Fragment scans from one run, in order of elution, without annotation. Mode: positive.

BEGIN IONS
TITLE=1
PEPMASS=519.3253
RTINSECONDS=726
451.3570 54
452.3885 31
517.3704 999
END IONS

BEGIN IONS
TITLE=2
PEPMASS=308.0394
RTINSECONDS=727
150.0942 83
161.0965 183
162.0434 177
166.0274 83
168.9486 73
170.9672 74
180.0419 182
185.0620 79
190.0377 83
195.9908 141
204.0873 999
206.0861 144
208.0761 288
210.0734 121
218.0669 121
219.9972 77
222.0949 102
234.0766 77
239.0241 77
255.9935 91
262.2520 83
270.2993 188
END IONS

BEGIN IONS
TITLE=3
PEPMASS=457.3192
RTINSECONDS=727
149.0502 483
151.0328 324
229.1969 404
257.1058 324
265.9642 324
275.1497 338
276.9821 324
302.2441 953
320.2484 430
341.2798 344
344.2805 364
355.2787 391
356.2941 371
387.1788 318
409.3145 338
415.2185 430
416.2914 318
455.2110 999
455.2815 602
455.3208 669
455.3507 966
455.3964 688
END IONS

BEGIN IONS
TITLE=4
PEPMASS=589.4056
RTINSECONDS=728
173.1592 173
184.1010 145
235.1347 170
243.2048 151
271.1953 254
272.1930 176
291.2384 176
293.2007 185
300.2234 163
319.2217 999
320.2247 440
320.2548 248
386.0174 173
424.3258 298
445.2908 597
451.3708 163
469.1098 163
473.3225 458
474.3413 242
501.3641 336
557.3445 151
587.4299 179
END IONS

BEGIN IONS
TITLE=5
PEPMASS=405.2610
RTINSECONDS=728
159.1191 16
160.9901 20
171.0623 18
171.0840 17
178.0836 33
179.0866 44
180.0866 30
181.0866 19
183.1060 21
191.0787 18
196.1088 54
200.1278 16
210.1172 16
224.0912 18
288.1851 18
293.1417 96
297.1397 19
313.1854 18
313.3100 20
315.1439 17
362.2788 21
405.2592 999
END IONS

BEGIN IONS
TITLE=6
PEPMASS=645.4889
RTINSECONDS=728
172.1282 21
173.1247 19
177.1104 46
206.0363 20
218.0813 25
234.1011 21
274.0170 22
283.0502 19
303.9565 20
305.1902 21
387.9182 20
516.3287 23
517.4420 20
531.4207 25
557.4951 20
589.4057 20
619.8943 23
643.0214 23
643.4906 78
643.5851 22
643.8970 19
645.4925 999
END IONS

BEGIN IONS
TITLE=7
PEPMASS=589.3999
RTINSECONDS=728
155.1445 127
205.0144 125
217.0572 112
272.1918 114
279.2375 175
319.2282 999
320.2233 295
321.2303 193
408.0307 114
445.2858 536
445.3696 141
447.2994 129
467.1508 123
473.3585 120
473.3892 118
479.3810 191
501.3486 318
502.3764 204
502.4265 118
503.3655 237
587.3817 116
587.4742 154
END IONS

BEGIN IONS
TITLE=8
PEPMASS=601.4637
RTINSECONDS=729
158.9639 21
165.0892 19
166.0922 18
166.9974 24
170.2154 22
189.0611 24
214.0669 18
215.0727 24
248.9845 22
331.1777 22
334.2815 24
337.1281 28
432.2654 18
466.9561 20
478.3810 22
482.1227 18
537.3604 18
545.3388 20
599.3727 26
599.4448 83
599.5590 18
601.4601 999
END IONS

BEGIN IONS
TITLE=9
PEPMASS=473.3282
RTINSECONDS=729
172.1169 999
173.1192 138
174.1123 68
471.1038 52
END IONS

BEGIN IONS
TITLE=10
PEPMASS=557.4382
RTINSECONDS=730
157.0016 7
183.1707 10
210.0581 6
210.1609 8
223.1068 8
226.9465 11
236.1520 8
257.2519 8
270.9128 6
279.1203 7
299.2023 8
309.2319 10
311.2493 6
469.3643 6
492.3417 6
494.3318 6
524.3438 10
555.2758 7
555.3531 14
555.4111 38
555.4488 33
557.4363 999
END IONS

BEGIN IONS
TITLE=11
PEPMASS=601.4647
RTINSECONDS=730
152.9534 14
161.0877 12
172.1271 14
187.0915 17
238.1569 17
251.0811 16
266.1365 13
290.2051 12
306.2385 17
313.2951 19
334.0686 13
373.2133 14
383.3276 13
444.3240 13
477.3567 14
477.3902 13
528.9422 21
581.3575 13
598.9769 21
599.4428 34
599.5704 16
601.4601 999
END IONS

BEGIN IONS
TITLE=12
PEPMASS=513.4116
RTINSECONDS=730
149.0142 15
169.1894 21
172.1163 28
173.1149 19
177.1114 21
180.0928 19
206.1018 17
256.2735 37
257.3163 18
283.3050 15
302.1631 24
319.2794 20
335.0884 23
363.7827 20
379.7844 18
408.8310 15
439.1958 22
471.2868 17
480.3917 17
506.1772 16
511.3945 260
513.4084 999
END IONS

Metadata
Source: Pseudomonas psychrophila
Preparation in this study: Culture on 10% cheese curd agar 3 days, acetonitrile extraction with sonication 1 h, dried, redissolved in methanol; UPLC C18, water/ACN 0.1% formic acid gradient 10-100% B; Bruker compact or Impact II qTOF.
Medium: 10% cheese curd agar
Strain: JB418
Method: Bruker compact qTOF, 90% methanol
Extract: acetonitrile
Project: 20200311 Pseudomonas psychrophila sp JB418 MS2
